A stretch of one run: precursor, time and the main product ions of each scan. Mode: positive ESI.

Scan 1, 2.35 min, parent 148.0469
(56.9654,53)
(84.0447,30)
(84.0810,29)
(89.9400,44)
(97.0079,62)
(105.0701,27)
(107.9504,53)
(114.0246,106)
(122.0187,43)
(123.0299,70)
(124.0149,999)
(125.0311,299)
(125.9609,71)
(130.0288,75)
(130.9666,86)
(134.0362,172)
(134.0597,25)
(142.0258,109)

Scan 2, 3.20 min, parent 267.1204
(107.0491,273)
(108.0522,22)
(123.0438,27)
(145.0648,72)
(147.0444,35)
(166.1226,22)
(171.0333,55)
(173.0599,26)
(189.0435,35)
(209.0478,62)
(221.0963,92)
(227.0592,403)
(239.1057,21)
(245.0698,999)
(249.0903,62)
(263.0802,380)
(263.1072,33)
(267.1204,277)

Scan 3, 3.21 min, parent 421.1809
(63.9519,49)
(97.1012,68)
(171.0063,55)
(189.1128,101)
(215.0655,61)
(233.0762,999)
(251.0872,116)
(264.2331,60)
(383.1656,453)
(384.1676,100)
(401.1774,176)

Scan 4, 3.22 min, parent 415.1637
(171.0324,20)
(189.0432,13)
(209.0484,30)
(227.0589,300)
(228.0634,13)
(245.0697,999)
(246.0735,53)
(263.0802,467)
(264.0839,15)
(268.0867,16)
(415.1644,240)

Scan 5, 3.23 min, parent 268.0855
(107.0490,121)
(139.1120,22)
(145.0643,35)
(147.0441,22)
(171.0330,90)
(173.0606,20)
(177.0877,19)
(189.0431,50)
(209.0487,69)
(221.0958,46)
(227.0590,621)
(231.0784,21)
(245.0698,999)
(246.0737,55)
(249.0919,28)
(263.0524,23)
(263.0802,432)
(263.1070,33)

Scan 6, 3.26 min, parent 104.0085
(56.9652,12)
(58.0657,38)
(60.9869,96)
(62.9295,31)
(78.9972,216)
(84.9598,21)
(95.0490,20)
(97.0077,999)
(99.0033,70)

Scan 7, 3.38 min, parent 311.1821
(70.9114,41)
(81.0705,45)
(247.0760,77)
(255.2612,48)
(293.1377,53)
(293.1727,149)
(311.1827,999)

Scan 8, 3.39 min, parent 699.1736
(69.1001,33)
(90.0362,34)
(108.9199,39)
(194.8447,45)
(249.0444,109)
(325.0752,400)
(326.0771,60)
(343.0857,437)
(369.0644,999)
(370.0677,145)
(387.0752,803)
(388.0783,61)
(697.1140,43)

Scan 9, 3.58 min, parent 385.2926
(227.9481,67)
(285.1075,58)
(300.3123,59)
(385.2932,999)

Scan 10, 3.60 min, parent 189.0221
(56.9653,999)
(67.0549,15)
(91.0545,25)
(105.0696,19)
(107.0249,22)
(119.0861,24)
(121.0649,22)
(133.1008,35)
(143.0854,27)
(144.0330,19)
(145.0411,330)
(147.1167,19)
(154.0464,130)
(161.1326,40)
(171.1171,44)
(184.0037,23)
(189.0222,50)

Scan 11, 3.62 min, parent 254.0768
(87.0988,92)
(95.0861,113)
(199.0752,100)
(231.0609,999)
(254.0766,363)

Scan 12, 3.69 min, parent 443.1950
(66.9498,27)
(80.0322,43)
(113.9065,34)
(160.0965,78)
(223.0651,42)
(241.0745,292)
(248.7959,40)
(259.0852,999)
(260.0883,51)
(277.0958,702)
(278.1009,56)
(443.1967,312)

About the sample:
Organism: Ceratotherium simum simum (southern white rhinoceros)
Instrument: Q Exactive
Study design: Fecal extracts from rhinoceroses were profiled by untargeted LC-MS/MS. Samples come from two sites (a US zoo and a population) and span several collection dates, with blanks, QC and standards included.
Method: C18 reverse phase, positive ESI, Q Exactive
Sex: female
Health: healthy
Material: feces
Setting: zoo
Extract: methanol-water (1:1)
Latitude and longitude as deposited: 32.88 N, 117.23 W
Project: SD Zoo - Rhino fecal samples 2019
